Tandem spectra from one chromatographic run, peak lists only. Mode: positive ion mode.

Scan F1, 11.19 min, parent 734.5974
[184.0730,999], [185.0751,133], [340.2992,122], [591.5669,76], [339.2867,64], [592.5696,60], [308.3013,55], [341.2982,51], [133.1018,42], [393.3135,38], [164.0109,37], [297.2789,37], [97.1017,37], [415.2009,37], [298.3117,36], [125.1234,35], [557.5014,34], [177.1281,34], [519.4384,34], [121.0995,34], [307.2981,33], [734.5931,32], [186.0742,32], [478.3655,32], [542.3354,32], [116.1047,31], [293.1205,31], [517.4812,30]

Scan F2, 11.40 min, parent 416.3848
[416.3893,999], [371.2446,109], [341.1902,92], [127.1106,77], [121.0999,73], [151.0737,71], [149.0569,67], [95.0476,65], [123.1038,62], [137.0926,61], [151.0958,61], [170.0949,60], [166.0696,58], [151.1124,57], [223.0887,54], [134.0818,54], [150.0911,52], [109.1009,47]

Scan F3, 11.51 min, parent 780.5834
[184.0732,999], [389.3023,331], [185.0757,272], [361.2700,236], [337.2718,137], [387.2859,131], [307.2972,114], [392.2873,102], [637.5504,97], [776.6347,95], [780.5873,93], [639.5851,90], [723.5273,88], [735.5167,86], [362.2751,75], [641.5878,70], [175.1477,68], [164.0099,68], [186.0739,67], [777.6349,62], [146.9809,62], [390.3223,55], [393.2922,54], [124.9980,53], [95.0853,50], [643.5221,49], [777.5474,49], [263.2379,46]

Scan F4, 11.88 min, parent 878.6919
[184.0722,999], [876.6903,260], [878.6974,168], [810.5942,114], [477.2796,98], [876.5646,80], [186.0823,77], [185.0772,66], [605.5485,59], [704.4786,58], [751.5635,57], [264.2667,53], [874.6860,52], [559.4948,51]

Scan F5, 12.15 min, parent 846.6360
[184.0742,999], [846.6407,673], [787.5587,335], [789.5737,310], [788.5607,210], [844.6168,187], [790.5801,160], [146.9806,151], [663.5640,134], [665.5686,110], [785.5335,100], [791.5956,98], [664.5757,83], [786.5750,75], [843.6085,74], [641.5928,68], [784.5302,65], [147.9843,61], [643.6000,60], [371.1064,59], [786.9968,54], [104.1057,52], [439.0182,52], [659.5459,52], [842.6041,50], [661.5486,50], [250.1598,50], [533.1998,50]

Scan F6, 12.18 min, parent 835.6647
[184.0741,999], [835.6713,690], [776.5999,609], [652.6033,231], [777.6015,226], [768.5864,211], [778.6099,182], [833.6553,181], [389.3062,180], [650.5796,152], [653.5384,150], [653.6034,146], [777.5384,143], [709.5148,129], [207.9937,102], [651.5833,99], [769.5933,94], [832.5796,91], [146.9800,90], [773.5582,86], [361.2780,82], [775.5751,80], [773.5225,80], [774.5623,79], [632.5515,76], [779.5589,75], [747.4913,74], [778.5484,73]

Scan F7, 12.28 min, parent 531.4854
[531.4822,999], [139.0739,82], [147.1183,82], [107.0833,77], [165.0934,72], [292.2286,66], [123.1147,64], [251.0858,63], [123.0418,62], [261.1089,62], [293.1345,61], [265.1471,59], [119.0838,59], [235.0928,59], [291.2188,59], [199.1446,58], [290.1898,57], [474.3940,57], [529.3351,57], [321.2560,56], [375.2582,56], [429.2762,53], [487.2668,53], [209.0794,51], [363.2380,50], [529.4643,49], [369.2273,48], [515.3143,47]

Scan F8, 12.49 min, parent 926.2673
[355.0693,999], [922.0094,767], [429.0904,613], [356.0730,544], [373.0965,535], [371.0978,509], [372.0957,465], [445.1178,439], [923.0066,396], [430.0822,376], [359.0251,360], [431.0871,297], [446.1238,289], [357.0636,266], [358.0667,251], [299.0591,226], [223.0628,205], [447.1014,164], [297.0789,163], [519.1370,145], [298.0837,140], [167.0549,134], [281.0550,133], [227.0458,115], [255.1221,111], [343.0203,110], [361.0173,110], [521.1362,106]

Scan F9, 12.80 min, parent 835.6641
[835.6703,999], [184.0729,788], [776.5908,647], [146.9799,471], [652.6010,372], [768.5894,355], [777.5924,331], [777.5425,327], [653.5991,293], [653.5479,223], [774.5681,214], [833.6600,213], [778.6017,187], [709.5005,141], [563.5325,137], [655.5641,118], [654.6091,114], [779.5461,111], [631.5717,105], [86.0943,101], [207.9992,99], [748.5011,98], [778.5374,98], [833.5761,96], [832.6821,95], [789.5690,95], [833.4835,93], [769.5992,90]

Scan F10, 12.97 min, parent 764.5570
[184.0728,999], [709.5134,503], [164.0086,182], [146.9833,171], [563.5307,120], [707.4912,106], [764.5594,101], [705.4859,85], [585.5179,69], [625.5263,68], [164.9968,65], [723.4964,64], [762.5222,55], [706.4923,54], [605.5566,53], [762.5992,52], [603.5169,46], [559.4987,46], [86.0956,39], [251.1350,37], [95.0876,33], [339.2842,32], [120.9694,32], [564.5396,31], [335.1589,30], [137.0568,28], [307.2970,28], [507.2702,28]

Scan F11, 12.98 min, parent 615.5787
[615.5770,999], [613.5420,208], [137.0578,189], [403.2894,121], [177.0914,111], [234.0831,105], [123.0394,103], [255.1174,94], [613.3464,94], [217.0760,92], [613.4357,86], [241.0972,85], [297.2274,85], [341.3537,85], [218.9141,84], [122.0995,83], [121.0582,82], [351.1867,80], [569.9577,79], [221.1156,77], [465.2722,77], [195.0959,76], [297.0915,76], [319.2190,76], [449.2386,76], [355.1608,75], [612.4642,75], [237.1048,72]

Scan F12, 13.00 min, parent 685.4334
[685.4301,999], [552.3282,41], [309.1838,38], [285.0550,38], [235.1281,37], [286.9872,36], [91.0567,35], [263.1588,33], [387.1627,33], [279.1694,32], [683.6475,32], [249.1465,31], [496.2774,31], [265.0650,31], [428.3514,28], [682.6011,28], [428.1837,27], [611.4919,27], [441.2568,25], [305.1720,25], [123.0389,25], [227.2062,24], [251.0825,24], [325.1494,24], [151.1472,24], [223.1357,24], [275.1597,24], [281.1436,24]

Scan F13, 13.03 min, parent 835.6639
[184.0741,999], [835.6698,933], [776.5895,712], [777.5912,510], [146.9805,415], [652.5982,266], [777.5399,246], [833.6405,242], [654.6041,201], [768.5717,194], [774.5684,194], [770.5966,182], [650.5814,180], [207.9979,160], [778.5909,158], [779.5974,145], [832.6093,140], [653.5787,136], [748.4938,125], [709.5168,116], [778.5380,114], [747.4789,112], [165.0908,97], [361.2717,97], [773.5211,94], [779.5498,91], [707.4982,88], [769.5885,88]

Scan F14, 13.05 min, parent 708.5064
[607.3912,999], [551.3282,752], [663.4460,629], [552.3325,552], [495.2621,522], [664.4526,369], [608.3943,312], [496.2674,176], [184.0781,143], [181.0805,118], [450.3303,114], [439.2166,103], [665.4616,101], [177.0970,99], [237.1097,92], [440.2140,91], [423.1946,87], [219.0212,87], [127.0695,82], [609.3513,80], [223.0744,80], [708.5032,80], [143.0701,76], [373.1309,74], [321.0684,73], [375.0736,71], [384.1403,71], [371.2151,69]

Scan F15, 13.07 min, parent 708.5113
[607.3915,999], [551.3252,739], [663.4547,516], [495.2663,439], [608.3917,377], [552.3319,328], [496.2688,210], [664.4528,157], [184.0753,78], [553.3356,60], [665.4665,56], [705.4959,49], [239.0856,42], [551.4387,42], [439.2115,42], [337.1798,39], [245.2337,38], [609.3986,38], [667.4725,38], [668.4696,37], [185.0756,36], [267.1269,36], [340.2820,36], [440.2231,36], [451.2253,35], [425.2579,35], [237.1107,34], [133.1076,33]

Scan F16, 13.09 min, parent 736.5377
[184.0720,999], [361.2698,258], [294.2848,153], [164.0086,145], [551.3219,130], [185.0822,113], [607.3832,97], [323.2973,93], [695.4962,86], [97.0996,83], [488.2931,81], [343.1794,80], [393.2480,80], [427.2321,80], [111.0425,79], [117.0712,75], [359.1691,75], [447.2476,74], [381.1972,73], [121.1017,72], [173.1286,70], [195.0983,69], [663.4482,69], [142.0304,66], [400.2116,66], [681.4897,66], [552.2900,64], [223.0917,62]

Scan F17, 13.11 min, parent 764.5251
[184.0728,999], [709.5089,352], [101.0709,265], [146.9811,100], [563.5330,87], [585.5194,71], [627.5287,71], [707.4987,58], [625.5243,58], [164.0096,54], [705.4741,46], [185.0720,45], [762.6168,40], [710.5155,38], [121.1021,28], [723.4684,27], [762.5120,26], [605.5569,25], [564.5452,24], [361.2762,22], [607.3837,21], [100.1141,21], [586.5162,20], [495.2651,20], [626.5597,19], [138.9768,19], [97.0637,18], [389.2968,18]

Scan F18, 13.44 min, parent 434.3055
[184.0734,999], [264.2674,505], [256.0030,384], [259.9848,341], [241.9717,298], [355.1906,282], [237.9930,279], [213.9817,194], [267.2805,181], [339.2225,178], [319.1967,159], [415.1488,159], [231.9955,155], [425.3028,153], [190.9629,151], [86.0947,149], [109.1023,148], [357.2247,145], [195.9653,144], [337.2076,144], [136.9342,141], [265.2708,132], [272.0182,131], [339.2962,129], [234.8864,127], [274.0089,127], [213.0410,123], [262.2528,118]

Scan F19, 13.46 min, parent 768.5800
[184.0726,999], [768.5889,353], [627.5329,227], [629.5485,211], [628.5474,187], [756.8931,75], [341.3053,73], [764.5572,72], [709.5139,70], [751.8569,69], [586.3066,66], [389.3039,65], [721.2142,64], [249.1653,62], [715.3640,60], [361.2632,57], [245.1311,56], [740.0631,56], [749.0079,55], [625.5156,53], [87.1021,51], [216.1043,51], [664.3096,51], [765.4006,51], [371.2379,50], [191.1725,50], [185.0769,49], [187.1015,49]

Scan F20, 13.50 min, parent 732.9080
[339.2881,999], [732.9072,733], [589.5467,379], [340.2943,245], [337.2699,232], [392.2899,214], [588.5417,176], [591.5636,163], [591.5318,160], [590.5472,122], [338.2831,100], [730.8951,100], [669.7704,86], [705.3755,85], [598.6223,84], [122.1233,83], [645.2181,83], [683.6682,83], [691.1805,77], [729.5565,77], [614.2490,77], [381.1317,76], [632.2969,76], [357.2287,73], [731.4065,73], [359.9531,72], [590.5830,71], [184.0697,71]

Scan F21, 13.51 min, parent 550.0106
[115.9600,999], [526.9940,709], [508.9845,388], [133.9684,341], [166.9393,270], [527.4877,230], [509.9969,183], [452.9753,161], [429.5141,147], [151.9802,139], [131.9780,136], [440.4680,135], [113.9630,129], [135.1211,127], [248.8996,124], [441.4601,118], [444.2758,115], [101.0748,114], [490.6691,114], [359.1781,112], [120.0800,112], [295.9438,108], [398.0974,108], [524.7516,108], [526.7340,103], [507.4982,102], [347.9257,101], [388.7820,99]

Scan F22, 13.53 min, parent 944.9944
[945.0084,999], [603.5291,459], [760.7969,288], [355.1811,282], [907.9941,282], [608.3099,277], [943.4934,277], [605.5621,275], [931.6973,263], [942.4974,263], [359.1663,252], [752.6823,241], [942.5753,241], [798.3427,234], [903.0996,234], [300.9200,229], [609.5578,229], [766.5441,229], [800.4307,229], [810.9227,229], [822.5428,229], [830.1769,227], [872.1691,227], [746.5720,222], [324.9003,220], [482.3861,220], [866.0519,220], [864.7535,218]

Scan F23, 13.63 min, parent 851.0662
[808.0014,999], [363.8464,169], [183.1006,135], [632.1356,129], [809.0233,126], [694.0588,117], [845.0951,111], [795.7217,107], [712.6930,104], [118.0835,100], [340.0116,97], [100.0741,96], [232.1246,96], [577.6655,96], [680.7037,96], [816.9849,94], [812.7771,86], [759.6910,85], [711.2113,84], [606.5581,83], [746.8962,83], [847.7689,83], [249.1598,82], [691.9736,82], [685.3643,81], [692.7137,81], [846.5675,80], [553.2864,78]

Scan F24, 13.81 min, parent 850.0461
[807.9960,999], [809.0026,424], [717.7617,104], [551.9323,99], [605.3284,95], [523.7277,80], [743.1240,76], [683.7612,71], [653.2461,69], [639.8538,68], [634.8600,67], [583.9910,66], [733.8104,60], [808.2327,60], [678.6429,57], [470.7205,55]

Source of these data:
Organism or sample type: Homo sapiens
Acquired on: maXis
Extract: ethyl acetate and methanol
Clinical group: cystic fibrosis
Method: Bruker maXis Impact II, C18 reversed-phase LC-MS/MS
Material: sputum
Title: Longitudinal CF Sputum Samples
